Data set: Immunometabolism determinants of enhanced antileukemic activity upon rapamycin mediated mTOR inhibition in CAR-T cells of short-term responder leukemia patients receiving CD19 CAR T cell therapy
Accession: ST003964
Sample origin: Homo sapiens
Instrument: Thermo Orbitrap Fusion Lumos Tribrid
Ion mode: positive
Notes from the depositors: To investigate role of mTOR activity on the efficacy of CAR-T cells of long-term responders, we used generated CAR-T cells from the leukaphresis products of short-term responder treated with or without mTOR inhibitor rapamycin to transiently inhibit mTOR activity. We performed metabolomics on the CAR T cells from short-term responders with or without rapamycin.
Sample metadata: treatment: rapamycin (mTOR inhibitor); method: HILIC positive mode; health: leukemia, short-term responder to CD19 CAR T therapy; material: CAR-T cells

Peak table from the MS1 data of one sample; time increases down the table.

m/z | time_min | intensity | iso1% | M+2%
408.6434 | 11.84 | 2.5e5 | - | -
492.6689 | 11.84 | 2.3e5 | - | -
259.1071 | 11.84 | 2.2e5 | - | -
124.9998 | 11.84 | 1.8e5 | - | -
489.6602 | 11.84 | 1.3e5 | - | -
221.0187 | 11.85 | 1.3e6 | 7 | -
296.0662 | 11.85 | 1.3e6 | 7 | 9
277.0837 | 11.85 | 4.1e5 | 22 | -
221.5669 | 11.85 | 2.2e5 | - | -
361.1092 | 11.85 | 2.1e5 | - | -
405.6350 | 11.85 | 1.9e5 | - | -
216.0632 | 11.85 | 1.5e5 | - | -
148.0735 | 11.85 | 1.3e5 | - | -
106.0862 | 11.86 | 6.5e5 | - | -
442.1262 | 11.86 | 4.0e5 | - | -
101.0710 | 11.86 | 2.7e5 | - | -
400.0508 | 11.87 | 4.8e5 | - | -
263.0173 | 11.87 | 2.2e5 | - | -
380.0173 | 11.87 | 1.2e5 | - | -
152.0319 | 11.87 | 1.1e5 | - | -
331.0926 | 11.88 | 3.3e5 | 12 | -
353.0744 | 11.88 | 2.2e5 | - | -
147.0712 | 11.88 | 1.2e5 | - | -
359.0914 | 11.89 | 3.8e5 | - | -
337.1094 | 11.89 | 2.0e5 | - | -
267.0264 | 11.89 | 2.0e5 | - | -
349.0652 | 11.89 | 1.7e5 | - | -
245.0446 | 11.90 | 2.5e5 | - | -
226.0501 | 11.90 | 2.4e5 | - | -
310.9993 | 11.90 | 2.3e5 | - | -
371.0470 | 11.90 | 2.2e5 | - | -
122.0964 | 11.91 | 2.1e5 | - | -
106.0863 | 11.92 | 6.6e5 | - | -
388.0702 | 11.93 | 1.5e5 | - | -
382.0533 | 11.93 | 1.2e5 | - | -
220.0194 | 11.94 | 1.4e6 | - | -
106.0499 | 11.94 | 3.5e5 | - | -
339.9779 | 11.94 | 2.2e5 | - | -
279.0388 | 11.94 | 2.2e5 | - | -
383.1159 | 11.95 | 4.3e5 | 11 | -
242.0013 | 11.95 | 2.7e5 | - | -
417.0494 | 11.95 | 1.7e5 | - | -
263.0613 | 11.95 | 1.5e5 | - | -
412.0383 | 11.95 | 1.4e5 | - | -
255.0290 | 11.95 | 1.4e5 | - | -
102.1277 | 11.96 | 6.3e5 | - | -
81.0447 | 11.96 | 4.9e5 | - | -
106.0505 | 11.96 | 3.1e5 | - | -
178.0711 | 11.96 | 1.3e5 | - | -
83.0604 | 11.97 | 1.3e6 | - | -
255.1010 | 11.97 | 7.1e5 | 8 | -
277.0830 | 11.97 | 3.1e5 | - | -
146.9804 | 11.98 | 1.1e6 | - | -
150.0138 | 11.98 | 1.5e5 | - | -
74.0964 | 11.99 | 1.4e6 | - | -
106.0863 | 11.99 | 7.1e5 | - | -
124.0870 | 11.99 | 5.2e5 | 9 | -
177.0248 | 12.01 | 8.4e5 | - | -
122.0812 | 12.01 | 3.8e5 | - | -
249.0017 | 12.01 | 1.4e5 | - | -
81.0447 | 12.02 | 4.7e5 | - | -
253.0109 | 12.02 | 1.5e5 | - | -
87.0553 | 12.03 | 2.3e5 | - | -
414.0627 | 12.03 | 1.1e5 | - | -
198.0527 | 12.04 | 4.8e5 | - | -
195.0030 | 12.04 | 3.8e5 | - | -
314.0314 | 12.04 | 1.7e5 | - | -
453.1009 | 12.04 | 1.7e5 | - | -
475.0827 | 12.04 | 1.5e5 | - | -
431.1188 | 12.04 | 1.3e5 | - | -
271.9831 | 12.04 | 1.2e5 | - | -
74.0965 | 12.05 | 1.2e6 | - | -
141.9834 | 12.05 | 3.8e5 | - | -
379.9858 | 12.05 | 1.4e5 | - | -
177.9808 | 12.05 | 1.2e5 | - | -
146.9804 | 12.06 | 1.1e6 | - | -
125.1074 | 12.07 | 6.7e5 | - | -
231.0290 | 12.07 | 1.7e5 | - | -
198.0851 | 12.07 | 1.3e5 | - | -
139.9880 | 12.08 | 8.5e5 | - | -
176.1031 | 12.08 | 1.9e5 | - | -
315.9640 | 12.10 | 1.3e5 | - | -
130.1591 | 12.11 | 3.5e5 | - | -
486.1685 | 12.11 | 2.5e5 | - | -
216.0278 | 12.11 | 1.9e5 | - | -
296.9838 | 12.11 | 1.4e5 | - | -
508.1503 | 12.11 | 1.2e5 | - | -
102.1278 | 12.12 | 6.5e5 | - | -
126.1365 | 12.12 | 2.5e5 | - | -
81.0447 | 12.13 | 4.3e5 | - | -
236.9983 | 12.13 | 1.9e5 | - | -
157.9746 | 12.14 | 8.6e5 | 7 | -
280.9543 | 12.14 | 2.9e5 | - | -
241.0234 | 12.14 | 2.4e5 | - | -
175.9853 | 12.14 | 2.4e5 | - | -
202.0001 | 12.14 | 2.4e5 | - | -
222.0052 | 12.14 | 1.5e5 | - | -
104.9923 | 12.15 | 9.8e5 | - | -
164.9300 | 12.15 | 3.3e5 | - | -
175.0013 | 12.15 | 3.0e5 | - | -
176.9968 | 12.15 | 1.3e5 | - | -
236.9571 | 12.16 | 1.5e5 | - | -
202.9942 | 12.17 | 3.3e5 | - | -
214.9693 | 12.17 | 2.2e5 | - | -
74.0965 | 12.18 | 1.3e6 | - | -
124.0870 | 12.18 | 4.8e5 | - | -
282.9498 | 12.18 | 1.2e5 | - | -
106.0863 | 12.20 | 8.1e5 | - | -
159.9701 | 12.20 | 3.6e5 | - | -
414.0163 | 12.21 | 1.3e5 | - | -
392.0342 | 12.22 | 1.4e6 | 11 | -
403.9901 | 12.22 | 2.0e5 | 12 | 43
717.1145 | 12.22 | 1.8e5 | 31 | -
468.0201 | 12.22 | 1.6e5 | - | -
483.9938 | 12.22 | 1.2e5 | - | -
542.0657 | 12.23 | 1.7e5 | - | -
511.9927 | 12.23 | 1.1e5 | - | -
427.0438 | 12.24 | 3.5e5 | 13 | -
173.0210 | 12.24 | 3.4e5 | - | -
98.9842 | 12.24 | 2.7e5 | - | -
695.1326 | 12.24 | 2.6e5 | 21 | -
333.0864 | 12.24 | 2.0e5 | 16 | -
446.0383 | 12.24 | 1.8e5 | - | -
490.0106 | 12.24 | 1.4e5 | - | -
102.1277 | 12.25 | 5.7e5 | - | -
137.0651 | 12.25 | 1.4e5 | - | -
216.9850 | 12.26 | 4.3e5 | - | -
81.0447 | 12.26 | 4.0e5 | - | -
102.1277 | 12.28 | 6.3e5 | - | -
104.9923 | 12.30 | 8.8e5 | - | -
124.0869 | 12.32 | 4.5e5 | - | -
369.0069 | 12.32 | 3.3e5 | 9 | -
289.9808 | 12.33 | 1.8e5 | - | -
206.0594 | 12.33 | 1.5e5 | - | -
97.0284 | 12.33 | 1.4e5 | - | -
325.0433 | 12.34 | 1.0e6 | 11 | 3
180.9786 | 12.34 | 7.0e5 | - | -
364.0653 | 12.34 | 4.4e5 | 12 | -
218.9843 | 12.34 | 2.9e5 | - | -
297.9913 | 12.34 | 1.4e5 | - | -
237.9790 | 12.34 | 1.3e5 | - | -
218.9344 | 12.34 | 1.1e5 | - | -
294.0059 | 12.35 | 2.1e5 | - | -
102.0549 | 12.36 | 4.6e5 | - | -
214.0063 | 12.37 | 1.9e5 | - | -
268.0106 | 12.37 | 1.7e5 | - | -
85.0475 | 12.37 | 1.4e5 | - | -
347.0251 | 12.38 | 5.4e5 | - | -
472.0960 | 12.38 | 2.0e5 | - | -
290.1350 | 12.38 | 1.9e5 | - | -
195.0030 | 12.38 | 1.8e5 | - | -
312.1170 | 12.38 | 1.2e5 | - | -
102.1277 | 12.39 | 6.2e5 | - | -
361.0595 | 12.39 | 4.4e5 | - | -
339.0775 | 12.39 | 3.4e5 | - | -
394.9969 | 12.39 | 1.7e5 | - | -
246.0287 | 12.39 | 1.7e5 | - | -
79.0416 | 12.39 | 1.6e5 | - | -
265.9969 | 12.39 | 1.5e5 | - | -
383.0414 | 12.39 | 1.3e5 | - | -
333.9651 | 12.39 | 1.3e5 | - | -
377.0244 | 12.39 | 1.3e5 | - | -
371.0361 | 12.39 | 1.2e5 | - | -
351.0333 | 12.40 | 1.1e6 | 15 | 41
373.0152 | 12.40 | 8.0e5 | 10 | 39
227.0341 | 12.40 | 6.4e5 | - | -
355.0424 | 12.40 | 4.9e5 | 11 | -
480.1136 | 12.40 | 4.8e5 | 17 | -
80.0495 | 12.40 | 4.0e5 | - | -
317.0832 | 12.40 | 3.7e5 | 23 | -
311.9834 | 12.40 | 3.6e5 | - | -
264.0013 | 12.40 | 3.4e5 | - | -
152.0318 | 12.40 | 2.7e5 | - | -
85.0284 | 12.40 | 2.5e5 | - | -
131.0339 | 12.40 | 2.3e5 | - | -
317.0955 | 12.40 | 1.8e5 | - | -
339.0649 | 12.40 | 1.6e5 | - | -
295.1139 | 12.40 | 1.5e5 | - | -
502.0958 | 12.40 | 1.4e5 | - | -
175.1190 | 12.40 | 1.2e5 | - | -
524.0777 | 12.40 | 1.1e5 | - | -
122.0812 | 12.41 | 4.3e5 | - | -
81.0447 | 12.41 | 3.5e5 | - | -
149.0574 | 12.41 | 3.0e5 | - | -
453.0193 | 12.41 | 2.3e5 | - | -
247.0939 | 12.41 | 2.1e5 | - | -
317.0200 | 12.41 | 1.2e5 | - | -
106.0863 | 12.42 | 7.3e5 | - | -
431.0374 | 12.42 | 7.0e5 | 11 | -
330.0732 | 12.42 | 5.1e5 | 8 | -
349.0542 | 12.42 | 1.5e5 | - | -
152.0706 | 12.42 | 1.3e5 | - | -
308.0913 | 12.43 | 1.3e6 | 9 | -
290.0015 | 12.43 | 5.4e5 | - | -
283.9843 | 12.43 | 3.6e5 | - | -
129.1023 | 12.43 | 3.2e5 | - | -
403.9432 | 12.43 | 2.4e5 | - | -
305.9665 | 12.43 | 2.3e5 | - | -
409.9602 | 12.43 | 1.5e5 | - | -
382.8654 | 12.43 | 1.4e5 | - | -
